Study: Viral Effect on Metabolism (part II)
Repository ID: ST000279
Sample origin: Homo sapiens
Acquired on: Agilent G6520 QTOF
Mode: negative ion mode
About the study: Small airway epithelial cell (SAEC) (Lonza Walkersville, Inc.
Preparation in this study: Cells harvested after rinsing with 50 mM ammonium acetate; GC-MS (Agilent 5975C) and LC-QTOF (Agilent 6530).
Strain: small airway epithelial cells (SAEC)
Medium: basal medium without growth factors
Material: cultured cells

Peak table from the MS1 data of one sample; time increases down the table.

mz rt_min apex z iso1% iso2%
582.009 13.15 1.4e3 - - -
228.046 13.15 1.4e3 - - -
1038.126 13.15 1.3e3 1 51 -
129.088 13.15 1.0e3 - - -
853.118 13.17 3.0e3 1 35 -
239.968 13.17 2.1e3 - - -
337.231 13.17 1.0e3 - - -
685.082 13.18 1.1e3 - - -
885.066 13.18 1.1e3 - - -
722.040 13.22 1.8e3 - - -
769.027 13.22 1.0e3 - - -
273.993 13.23 1.7e3 - - -
724.075 13.23 1.0e3 - - -
724.067 13.25 1.2e3 - - -
154.915 13.28 1.6e3 - - -
330.978 13.28 1.2e3 - - -
637.349 13.28 1.1e3 - - -
445.273 13.28 1.1e3 - - -
488.284 13.30 1.7e3 - - -
418.249 13.30 1.3e3 - - -
635.360 13.30 1.1e3 - - -
463.275 13.32 1.7e3 - - -
182.043 13.32 1.5e3 - - -
513.287 13.32 1.3e3 - - -
662.364 13.32 1.2e3 - - -
529.283 13.32 1.2e3 - - -
132.999 13.32 1.1e3 - - -
253.216 13.32 1.1e3 - - -
514.297 13.33 2.0e3 - - -
205.052 13.33 1.5e3 - - -
180.992 13.33 1.4e3 - - -
345.088 13.33 1.3e3 - - -
663.355 13.33 1.3e3 - - -
470.254 13.35 1.8e3 - - -
325.020 13.35 1.8e3 - - -
156.946 13.35 1.1e3 - - -
461.286 13.37 2.9e3 - - -
462.278 13.37 1.1e3 - - -
502.255 13.37 1.0e3 - - -
486.254 13.37 9.8e2 - - -
232.923 13.38 1.7e3 - - -
472.252 13.38 1.3e3 - - -
463.284 13.40 1.8e3 - - -
503.275 13.40 1.5e3 - - -
418.253 13.40 1.4e3 - - -
253.072 13.40 1.4e3 - - -
174.955 13.40 1.2e3 - - -
489.286 13.42 2.6e3 - - -
450.315 13.42 1.3e3 - - -
609.353 13.43 1.7e3 - - -
391.244 13.43 1.4e3 - - -
145.098 13.45 1.8e3 - - -
275.107 13.45 1.5e3 - - -
621.353 13.45 1.3e3 - - -
297.198 13.45 1.2e3 - - -
339.031 13.45 1.1e3 - - -
530.964 13.45 1.0e3 - - -
255.025 13.47 1.6e3 - - -
588.955 13.50 2.2e3 - - -
365.233 13.50 1.3e3 - - -
662.369 13.50 1.1e3 - - -
261.127 13.52 1.5e3 - - -
392.238 13.52 1.1e3 - - -
112.986 13.52 1.0e3 - - -
471.263 13.53 1.4e3 - - -
513.289 13.53 1.3e3 - - -
603.346 13.53 1.1e3 1 62 -
480.968 13.55 2.2e3 - - -
262.076 13.55 1.3e3 - - -
258.920 13.55 1.3e3 - - -
195.037 13.55 1.1e3 - - -
390.135 13.55 9.8e2 - - -
95.962 13.57 1.4e3 - - -
262.073 13.57 1.4e3 - - -
253.070 13.57 1.3e3 - - -
215.036 13.57 1.1e3 - - -
495.270 13.57 1.0e3 - - -
538.958 13.58 2.9e3 - - -
608.383 13.58 1.6e3 - - -
404.231 13.58 1.1e3 - - -
123.992 13.58 1.0e3 - - -
592.333 13.58 9.9e2 - - -
430.972 13.60 2.3e3 - - -
244.058 13.62 2.6e3 - - -
174.059 13.62 2.6e3 - - -
260.880 13.62 2.0e3 - - -
365.109 13.62 1.0e3 - - -
516.289 13.63 1.1e3 - - -
530.298 13.63 1.0e3 - - -
78.960 13.65 2.1e3 - - -
167.035 13.65 1.4e3 - - -
531.289 13.65 1.0e3 - - -
260.007 13.65 9.8e2 - - -
489.286 13.67 2.9e3 - - -
517.284 13.67 1.6e3 - - -
347.211 13.67 1.6e3 - - -
351.094 13.67 1.3e3 - - -
503.278 13.67 1.2e3 - - -
310.878 13.67 1.1e3 - - -
446.254 13.67 1.0e3 - - -
